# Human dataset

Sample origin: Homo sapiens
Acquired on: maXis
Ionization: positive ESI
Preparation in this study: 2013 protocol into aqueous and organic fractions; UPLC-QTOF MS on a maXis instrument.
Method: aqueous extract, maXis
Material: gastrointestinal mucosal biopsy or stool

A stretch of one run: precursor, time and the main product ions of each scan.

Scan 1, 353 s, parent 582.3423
102.0657 37
124.0784 39
133.0835 100
134.0870 8
144.0729 18
146.0900 26
155.0960 17
166.0857 15
168.1028 9
177.1081 48
188.0983 9
221.1335 11
393.2019 7
525.2751 8

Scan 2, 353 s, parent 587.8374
102.0657 46
117.0879 7
124.0784 32
131.0664 6
133.0833 100
134.0863 6
144.0740 17
146.0906 20
155.0954 14
166.0864 10
175.0914 7
177.1085 56
188.0990 7
221.1327 13

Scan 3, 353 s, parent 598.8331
102.0655 27
124.0779 30
133.0835 100
138.0295 8
144.0737 39
146.0904 21
155.0959 13
166.0863 30
168.1037 9
177.1080 81
188.0989 19
210.1121 11
221.1338 20
569.3033 9

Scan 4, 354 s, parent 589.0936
102.0653 51
117.0879 6
124.0780 33
131.0661 5
133.0831 100
134.0861 7
144.0741 8
146.0901 22
155.0960 12
166.0869 6
168.1016 6
175.0904 6
177.1079 49
221.1336 7

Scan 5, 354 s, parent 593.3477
102.0655 42
124.0779 40
133.0829 100
134.0858 9
144.0738 23
146.0900 22
155.0953 17
166.0866 12
168.1018 7
177.1082 59
188.0989 6
221.1330 13
525.2755 7
569.2990 6

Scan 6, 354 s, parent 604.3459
102.0652 37
124.0774 35
133.0829 100
134.0859 7
144.0735 28
146.0900 26
155.0950 16
166.0858 24
168.1026 9
177.1079 72
188.0982 11
221.1332 14
393.1990 6
437.2236 6

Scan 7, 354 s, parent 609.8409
102.0651 34
124.0778 31
133.0831 100
144.0731 43
146.0898 24
155.0950 18
166.0857 30
174.0681 8
177.1079 76
178.1110 8
188.0990 17
210.1115 11
221.1336 20
437.2275 8

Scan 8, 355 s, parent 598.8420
102.0653 58
117.0888 6
124.0778 37
131.0669 6
133.0830 100
134.0857 6
144.0728 8
146.0907 23
155.0950 17
166.0857 5
168.1035 9
177.1081 44
178.1117 6
221.1332 9

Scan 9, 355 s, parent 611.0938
102.0636 45
124.0757 37
133.0807 100
134.0834 5
144.0702 14
146.0874 24
155.0921 15
166.0829 10
168.1000 5
175.0884 6
177.1050 52
188.0951 6
199.1164 5
221.1291 8

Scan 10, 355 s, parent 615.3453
102.0634 44
124.0753 35
133.0805 100
144.0711 30
146.0875 25
155.0920 14
166.0825 22
168.0993 11
177.1044 74
188.0953 10
210.1076 7
221.1296 17
437.2168 7
481.2423 8

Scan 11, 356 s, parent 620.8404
102.0634 29
124.0755 29
133.0805 100
144.0708 30
146.0871 23
155.0915 14
166.0824 24
177.1048 61
221.1288 14
393.9548 13
475.9741 13
477.9696 25
539.9847 55
557.9938 19

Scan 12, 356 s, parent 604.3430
102.0633 53
124.0753 56
133.0802 100
134.0834 9
144.0694 26
146.0871 24
155.0920 16
166.0836 20
168.1006 12
175.0876 9
177.1045 80
188.0963 9
221.1284 15
349.1698 9

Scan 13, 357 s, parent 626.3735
102.0666 38
124.0791 33
133.0847 100
144.0753 18
146.0921 24
155.0968 12
166.0877 13
168.1050 8
177.1101 48
188.1009 9
221.1358 15
437.2317 6
623.0264 17
624.0262 9

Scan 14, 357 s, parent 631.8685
102.0667 39
124.0794 34
133.0849 100
134.0871 6
144.0752 27
146.0922 25
155.0976 13
166.0882 15
168.1055 8
175.0938 7
177.1103 59
178.1133 6
188.1005 10
221.1358 16

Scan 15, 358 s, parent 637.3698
102.0665 40
124.0792 30
131.0668 7
133.0847 100
138.0309 8
144.0749 32
146.0920 25
155.0976 16
166.0880 19
168.1038 9
177.1100 65
188.1012 12
221.1352 18
393.2050 7

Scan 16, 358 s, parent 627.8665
102.0666 31
124.0791 34
131.0682 6
133.0844 100
144.0750 21
146.0922 20
155.0971 12
166.0874 14
168.1048 8
177.1098 47
188.0994 11
190.1173 5
210.1118 5
221.1357 10

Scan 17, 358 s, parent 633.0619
102.0560 45
111.0602 5
124.0666 40
131.0550 8
133.0710 100
134.0743 5
144.0603 8
146.0772 21
155.0813 12
166.0705 7
168.0875 6
175.0756 6
177.0919 45
221.1130 8

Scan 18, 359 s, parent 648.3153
102.0558 33
124.0661 37
131.0549 6
133.0709 100
144.0602 28
146.0768 21
155.0814 17
166.0708 24
168.0874 12
177.0918 71
178.0953 7
188.0810 11
210.0921 7
221.1126 16

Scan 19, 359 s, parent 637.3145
102.0560 41
124.0668 46
133.0705 100
134.0738 7
144.0600 33
146.0766 36
155.0803 14
166.0702 14
168.0875 10
177.0914 65
188.0813 8
221.1130 15
481.2077 6
613.2700 6

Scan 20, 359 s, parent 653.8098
102.0560 32
124.0662 38
133.0709 100
144.0607 24
146.0766 26
155.0813 17
166.0707 19
168.0869 10
175.0748 6
177.0918 74
188.0807 11
190.0983 6
210.0917 6
221.1126 14

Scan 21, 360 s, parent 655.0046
102.0455 43
124.0537 35
131.0410 5
133.0572 100
134.0599 6
144.0459 6
146.0618 23
155.0653 16
166.0538 4
168.0698 6
175.0584 6
177.0737 53
199.0809 4
221.0899 10

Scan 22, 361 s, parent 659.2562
102.0455 32
124.0536 36
131.0410 6
133.0569 100
144.0451 21
146.0617 27
155.0646 14
166.0533 17
168.0698 12
177.0736 60
178.0751 6
188.0612 8
190.0783 6
221.0903 13

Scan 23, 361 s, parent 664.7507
102.0456 51
117.0657 6
124.0536 38
131.0407 6
133.0574 100
134.0603 6
144.0449 9
146.0616 26
155.0650 17
166.0535 8
168.0693 7
175.0574 6
177.0734 56
221.0902 10

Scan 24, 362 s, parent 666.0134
102.0460 51
117.0659 6
124.0545 40
131.0417 5
133.0579 100
134.0608 7
146.0623 30
155.0661 19
166.0554 5
168.0715 7
175.0593 5
177.0743 49
199.0820 5
221.0931 10

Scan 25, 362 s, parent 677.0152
102.0463 58
117.0660 7
124.0545 40
131.0422 6
133.0581 100
134.0612 7
144.0460 5
146.0627 29
155.0660 20
168.0708 9
175.0591 5
177.0750 59
178.0773 5
221.0912 9

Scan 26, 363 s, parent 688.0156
102.0450 50
117.0654 6
124.0534 42
131.0416 5
133.0570 100
134.0596 6
144.0446 7
146.0615 27
155.0644 20
168.0695 8
175.0572 7
177.0732 54
199.0805 6
221.0894 9

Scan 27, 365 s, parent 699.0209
102.0454 50
113.0349 5
117.0656 5
124.0535 39
131.0413 5
133.0571 100
134.0599 5
146.0614 26
155.0647 18
168.0696 9
175.0574 4
177.0731 50
199.0806 6
221.0895 10

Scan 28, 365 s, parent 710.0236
102.0456 50
111.0488 5
117.0650 7
124.0536 43
131.0409 6
133.0572 100
134.0600 6
144.0448 5
146.0617 28
155.0647 22
168.0696 8
175.0572 7
177.0734 52
221.0895 13

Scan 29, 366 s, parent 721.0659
102.0508 45
113.0406 5
117.0711 4
124.0600 36
131.0480 6
133.0638 100
134.0668 5
146.0690 28
155.0726 20
168.0779 9
175.0665 6
177.0825 49
199.0911 6
221.1008 11

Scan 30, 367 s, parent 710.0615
102.0505 49
111.0543 4
113.0412 4
117.0710 6
124.0600 33
131.0489 6
133.0637 100
146.0687 27
155.0721 23
168.0777 8
175.0665 7
177.0823 56
199.0894 6
221.1000 9

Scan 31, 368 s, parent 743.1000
102.0542 48
117.0753 6
124.0641 41
131.0524 7
133.0685 100
134.0711 6
146.0738 29
155.0779 21
168.0837 11
175.0725 5
177.0883 63
178.0914 5
199.0979 7
221.1088 10

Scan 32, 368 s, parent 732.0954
102.0537 49
117.0750 6
124.0640 43
131.0526 7
133.0681 100
134.0708 7
146.0735 32
155.0782 23
168.0838 11
175.0723 7
177.0885 55
178.0905 5
199.0981 6
221.1084 10

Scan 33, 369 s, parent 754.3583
102.0884 46
111.0947 4
117.1146 6
124.1058 39
131.0961 6
133.1130 100
134.1159 5
146.1226 31
155.1297 19
168.1402 8
175.1308 6
177.1476 50
199.1647 8
221.1821 9

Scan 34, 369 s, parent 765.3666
102.0882 47
117.1147 6
124.1056 40
131.0965 6
133.1129 100
134.1160 6
146.1228 28
155.1298 21
168.1403 9
175.1306 7
177.1476 64
178.1511 5
199.1648 7
221.1819 13

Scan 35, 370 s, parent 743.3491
102.0878 47
117.1141 6
124.1052 43
131.0964 10
133.1127 100
134.1167 6
146.1227 31
155.1297 24
168.1401 8
175.1313 8
177.1473 51
178.1516 9
199.1652 5
221.1819 13

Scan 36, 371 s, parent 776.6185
102.1204 44
117.1511 8
124.1444 40
131.1372 6
133.1545 100
134.1580 5
146.1685 29
155.1787 23
168.1930 9
175.1856 7
177.2030 61
178.2061 4
199.2264 6
221.2510 11

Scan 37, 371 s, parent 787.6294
102.1202 42
117.1510 5
124.1443 34
131.1366 6
133.1546 100
134.1580 5
146.1684 27
155.1782 21
168.1928 10
175.1856 7
177.2030 57
178.2063 4
199.2265 6
221.2514 13

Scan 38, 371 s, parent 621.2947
102.1201 64
111.1296 4
117.1510 7
124.1443 51
131.1373 4
133.1544 100
134.1577 5
146.1684 29
155.1783 17
168.1924 5
175.1856 4
177.2030 50
221.2509 7
540.2838 6

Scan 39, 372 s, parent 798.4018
102.0894 42
117.1158 6
124.1069 39
131.0976 5
133.1144 100
134.1171 7
146.1243 33
155.1316 24
168.1420 10
175.1328 7
177.1494 58
178.1527 5
199.1665 7
221.1844 14

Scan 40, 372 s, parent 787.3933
102.0892 42
111.0971 5
117.1153 8
124.1066 44
131.0976 7
133.1141 100
134.1178 8
146.1240 30
155.1313 22
168.1422 10
175.1332 9
177.1495 60
199.1667 8
221.1838 12

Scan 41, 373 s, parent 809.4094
102.0892 43
117.1158 6
124.1068 37
131.0975 6
133.1143 100
134.1173 6
146.1244 30
155.1315 21
168.1418 11
175.1326 7
177.1497 67
178.1526 5
199.1665 7
221.1846 13

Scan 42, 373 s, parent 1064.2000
102.0889 20
117.1157 7
124.1065 30
131.0977 12
133.1141 100
146.1240 25
155.1317 18
168.1425 14
175.1331 12
177.1493 65
190.1586 6
199.1664 8
221.1849 23
265.2199 7

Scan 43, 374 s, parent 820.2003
102.0620 43
113.0537 5
117.0844 7
124.0738 38
131.0623 6
133.0787 100
134.0817 6
146.0853 28
155.0901 22
168.0973 11
175.0862 8
177.1022 61
199.1137 7
221.1256 14

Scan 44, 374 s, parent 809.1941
102.0617 38
117.0840 8
124.0738 43
131.0622 8
133.0784 100
134.0812 5
146.0850 29
155.0899 22
168.0969 11
175.0864 6
177.1017 60
178.1046 5
199.1135 7
221.1252 12

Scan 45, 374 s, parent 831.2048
102.0621 40
113.0533 5
117.0845 6
124.0736 40
131.0626 7
133.0787 100
134.0814 6
146.0853 30
155.0898 21
168.0969 11
175.0858 8
177.1021 61
199.1133 9
221.1256 15

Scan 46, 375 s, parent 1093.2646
102.0620 22
117.0846 11
124.0736 23
131.0625 9
133.0784 100
134.0816 7
146.0854 23
155.0900 19
168.0967 12
175.0857 12
177.1021 69
199.1125 9
221.1252 17
265.1497 10

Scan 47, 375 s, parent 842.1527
102.0549 38
113.0458 5
117.0760 7
124.0648 41
131.0534 5
133.0694 100
134.0724 6
146.0750 32
155.0789 20
168.0850 11
175.0737 9
177.0896 65
199.0989 9
221.1098 15

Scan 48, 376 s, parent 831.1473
102.0545 39
113.0451 5
117.0757 7
124.0645 40
131.0530 6
133.0691 100
134.0716 6
146.0748 35
155.0786 24
168.0851 10
175.0735 7
177.0896 54
199.0997 8
221.1100 12

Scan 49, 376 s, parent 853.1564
102.0548 36
124.0649 40
131.0530 8
133.0692 100
134.0722 5
146.0748 31
155.0786 23
159.0807 5
168.0846 13
175.0737 9
177.0897 62
190.0948 6
199.0995 9
221.1100 17

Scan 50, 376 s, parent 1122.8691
102.0545 17
117.0762 10
124.0647 26
131.0537 10
133.0690 100
146.0747 25
155.0784 17
168.0853 13
175.0734 14
177.0892 73
190.0952 9
199.0992 9
221.1091 24
265.1306 12

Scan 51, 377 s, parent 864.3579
102.0482 39
113.0379 6
117.0683 8
124.0569 39
131.0449 7
133.0608 100
134.0638 6
146.0656 27
155.0690 18
168.0742 10
175.0622 7
177.0782 53
199.0864 7
221.0946 12

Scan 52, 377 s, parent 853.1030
102.0479 36
117.0682 8
124.0568 41
131.0450 8
133.0606 100
134.0637 6
146.0654 34
155.0688 16
168.0741 10
175.0625 10
177.0779 59
190.0830 5
199.0866 8
221.0956 15

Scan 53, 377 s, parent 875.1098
102.0482 33
117.0686 8
124.0569 34
131.0450 7
133.0607 100
134.0633 7
146.0654 31
155.0690 22
168.0741 12
175.0623 8
177.0783 69
190.0830 5
199.0868 10
221.0956 17

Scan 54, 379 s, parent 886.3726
102.0489 35
113.0384 7
117.0692 10
124.0577 40
131.0454 7
133.0616 100
146.0664 31
155.0699 21
168.0754 13
175.0634 10
177.0794 66
190.0840 6
199.0880 10
221.0968 15

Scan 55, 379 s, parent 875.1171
102.0489 32
117.0690 7
124.0576 40
131.0455 7
133.0613 100
134.0647 6
146.0662 32
155.0697 23
159.0712 6
168.0754 11
175.0634 11
177.0790 58
199.0880 8
221.0963 13

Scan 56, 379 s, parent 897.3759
102.0488 34
113.0390 6
117.0689 6
124.0577 35
131.0460 8
133.0615 100
146.0664 29
155.0698 21
168.0757 13
175.0634 11
177.0793 64
199.0878 9
221.0968 19
265.1150 7

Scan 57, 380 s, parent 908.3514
102.0454 37
117.0656 7
124.0538 40
131.0411 9
133.0572 100
134.0603 8
146.0615 29
155.0648 19
168.0697 13
175.0575 10
177.0734 66
190.0774 6
199.0812 9
221.0897 14

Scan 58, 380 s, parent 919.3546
102.0452 35
113.0351 6
117.0655 8
124.0535 36
131.0414 8
133.0571 100
146.0614 30
155.0651 20
168.0697 12
175.0578 9
177.0733 78
190.0782 7
199.0815 10
221.0899 18

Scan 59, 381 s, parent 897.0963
102.0455 37
117.0664 8
124.0534 34
131.0415 7
133.0569 100
134.0605 6
146.0612 30
155.0648 20
168.0690 12
175.0583 10
177.0729 53
199.0815 9
221.0893 16
265.1067 5

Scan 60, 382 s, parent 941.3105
102.0398 28
117.0590 9
124.0468 34
131.0343 7
133.0498 100
144.0369 7
146.0539 30
155.0563 24
168.0606 14
175.0477 10
177.0636 65
190.0679 6
199.0707 8
221.0770 19

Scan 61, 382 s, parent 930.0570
102.0397 28
113.0283 7
117.0590 9
124.0463 38
131.0340 9
133.0497 100
134.0521 7
146.0534 36
155.0558 21
168.0598 15
175.0481 10
177.0635 70
199.0699 10
221.0773 15

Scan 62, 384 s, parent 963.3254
102.0405 27
117.0597 8
124.0477 39
131.0347 8
133.0506 100
144.0383 10
146.0549 31
155.0578 16
168.0618 16
175.0487 12
177.0650 70
199.0715 9
221.0787 23
265.0944 8

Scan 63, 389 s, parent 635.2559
102.0464 44
124.0548 29
133.0585 100
138.0038 20
144.0470 37
146.0640 29
147.0070 14
155.0668 20
160.0133 16
166.0559 28
168.0716 14
177.0761 69
188.0631 17
221.0935 22

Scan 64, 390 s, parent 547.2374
102.0504 74
124.0593 56
133.0629 100
138.0084 9
144.0515 16
146.0680 28
152.0327 11
155.0712 20
166.0609 9
168.0766 16
174.0428 12
177.0812 72
221.1001 9
525.1933 9

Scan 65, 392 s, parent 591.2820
102.0539 64
124.0640 43
133.0684 100
144.0594 42
146.0746 53
166.0678 19
174.0486 19
177.0886 62
182.0343 19
188.0778 20
204.0444 21
221.1075 20
233.0394 25
262.0875 22

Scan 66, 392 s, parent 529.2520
102.0543 58
124.0642 65
131.0538 24
133.0687 100
137.0437 21
138.0142 33
144.0579 30
146.0744 50
166.0682 33
177.0893 94
182.0337 32
196.0567 37
262.0874 27
277.0614 29

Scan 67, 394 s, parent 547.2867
102.0593 61
124.0709 77
133.0738 100
137.0480 18
138.0215 18
140.0142 23
144.0666 20
166.0763 18
168.0970 21
177.0972 72
218.0791 22
349.1601 20
429.1898 19
447.2028 20

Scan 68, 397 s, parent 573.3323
102.0656 44
113.0539 16
124.0775 29
133.0827 100
146.0891 18
166.0863 17
174.0674 27
177.1071 42
182.0533 17
188.0967 23
210.1077 26
218.0930 28
221.1312 18
569.3006 17

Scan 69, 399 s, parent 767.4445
102.0529 42
120.0785 80
129.0992 100
133.0828 60
144.0746 68
146.0878 33
173.1178 34
177.1098 51
221.1308 36
226.0759 38
226.1112 39
243.1285 34
286.1282 32
331.1652 39

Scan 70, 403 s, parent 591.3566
102.0667 76
124.0799 77
133.0854 100
144.0767 22
146.0927 26
159.1028 23
160.0445 23
166.0897 34
177.1111 52
178.1165 22
199.1226 26
221.1393 28
233.0713 20
393.2117 28

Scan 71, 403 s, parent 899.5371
120.0797 67
124.0797 57
129.1010 100
133.0841 30
157.0959 35
159.0936 29
177.1066 33
199.0697 31
201.1220 40
205.0964 36
240.1339 33
268.1334 33
387.1551 29
716.4437 35

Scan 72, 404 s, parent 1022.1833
120.0817 85
121.0847 44
129.1016 100
159.0898 41
173.1274 42
185.1633 35
201.1205 40
205.0945 30
214.1261 36
258.1075 39
259.1043 30
277.1171 31
474.1895 36
824.5093 35

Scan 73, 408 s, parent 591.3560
102.0673 69
124.0812 27
130.0455 23
133.0850 100
144.0780 40
160.0479 24
168.1046 21
177.1095 89
180.1019 49
188.1014 27
190.1201 25
240.1186 29
265.1506 29
301.1539 37

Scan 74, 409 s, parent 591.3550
102.0674 39
117.0905 27
124.0807 51
133.0848 72
134.0894 36
146.0935 39
177.1113 76
180.1017 100
188.0988 26
190.1136 24
221.1395 30
301.1540 46
302.1556 29
343.1659 27

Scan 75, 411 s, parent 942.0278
120.0805 100
129.1013 84
159.0764 31
172.0753 24
187.0680 26
199.0709 24
259.1054 41
277.1131 33
391.1653 23
477.2444 23
716.4355 24
716.9419 28
824.0041 28
889.0256 30

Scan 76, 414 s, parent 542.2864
102.0671 4
133.0873 6
146.0925 3
162.1118 100
163.1170 15
177.1102 3
278.1585 4
339.1731 11
381.1805 5
415.1536 2
448.7299 3
469.8410 3
483.2129 12
484.2165 4

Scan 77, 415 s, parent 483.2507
103.0387 5
107.0881 3
160.0494 3
162.1114 100
162.1507 2
163.1140 13
177.1140 3
252.1085 3
276.1361 2
322.1464 11
323.1444 4
340.1570 5
424.1782 12
425.1811 4

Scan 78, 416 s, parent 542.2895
102.0642 11
103.0387 9
133.0866 21
136.0544 7
146.0875 11
162.1115 100
163.1164 7
177.1106 9
313.1980 8
339.1698 11
349.1932 9
381.1836 12
483.2109 9
484.2184 7

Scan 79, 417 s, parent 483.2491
102.0948 8
162.1120 100
162.1443 10
163.1142 12
176.9738 5
177.1113 5
252.1015 5
277.0995 5
279.1271 5
282.9995 5
340.1636 8
424.1759 12
425.1828 5
426.1898 5

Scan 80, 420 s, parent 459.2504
113.0753 6
139.0291 6
147.0399 6
162.1124 100
163.1119 13
226.1616 6
252.1380 7
270.1557 6
290.9191 6
298.1481 18
309.1797 6
316.1569 10
342.8116 6
400.1777 11

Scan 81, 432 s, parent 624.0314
289.9419 1
331.9528 2
393.9701 3
413.9755 2
415.9719 2
455.9851 3
457.9830 1
475.9915 2
477.9882 5
540.0059 11
541.0065 2
558.0150 4
622.0291 100
624.0324 2

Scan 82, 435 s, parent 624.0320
289.9426 1
331.9520 2
351.9574 1
393.9691 3
413.9752 2
415.9712 2
455.9855 3
475.9935 4
477.9879 5
540.0048 12
541.0066 2
558.0142 5
622.0287 100
624.0328 2

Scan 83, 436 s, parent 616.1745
124.0787 10
133.0843 9
146.0955 5
177.1123 9
188.1043 5
210.1141 5
254.1398 5
359.1739 4
498.1463 8
499.1501 8
557.1588 53
558.1663 12
614.1791 5
616.1746 100

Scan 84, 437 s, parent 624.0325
289.9415 1
331.9513 2
351.9578 1
393.9700 2
413.9740 2
415.9713 2
455.9862 3
475.9911 2
477.9874 4
540.0045 12
541.0070 1
558.0159 4
622.0292 100
624.0333 2

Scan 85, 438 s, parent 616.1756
131.0697 3
133.0845 6
144.0781 3
166.0897 2
177.1112 4
305.1559 2
498.1461 4
499.1482 3
555.1652 5
557.1606 44
558.1614 17
559.1683 5
614.1712 7
616.1745 100

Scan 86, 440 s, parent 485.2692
102.0886 2
129.0048 2
144.0734 2
162.1118 100
163.1148 10
284.1364 2
297.1608 2
324.1608 6
325.1683 3
342.1717 2
351.1798 2
426.1920 13
427.2001 2
485.2661 2

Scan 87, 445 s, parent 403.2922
97.0011 10
167.0782 10
175.9704 11
202.1775 11
224.1602 10
225.1463 10
237.2213 10
290.9276 12
296.1124 13
300.8860 10
300.9688 10
336.8789 11
351.9753 11
403.2905 100

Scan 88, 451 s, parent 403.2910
99.9857 4
149.9488 4
159.0426 5
159.9639 4
186.8333 5
202.9101 4
226.9783 4
232.9344 4
275.9744 5
292.9295 6
323.2203 5
328.6838 4
374.3774 4
403.2915 100

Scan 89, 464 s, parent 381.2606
97.9889 13
105.0675 9
109.0990 14
115.9553 11
127.0368 10
145.1035 15
148.1845 9
159.0065 9
165.0920 17
171.0608 63
172.0636 12
244.8916 9
331.2146 14
381.2589 100

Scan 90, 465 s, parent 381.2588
113.9711 9
140.9951 12
171.0623 34
173.0779 8
237.0757 8
247.9307 10
250.0416 8
289.1283 8
313.1999 10
323.2291 8
331.2104 10
333.9483 12
373.9587 9
381.2577 100

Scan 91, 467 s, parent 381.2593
98.9865 6
122.0129 6
123.0779 6
143.0301 6
166.0981 6
171.0608 48
173.0216 6
173.0771 8
228.9742 7
270.9747 7
279.9779 6
284.9891 7
331.2102 8
381.2596 100
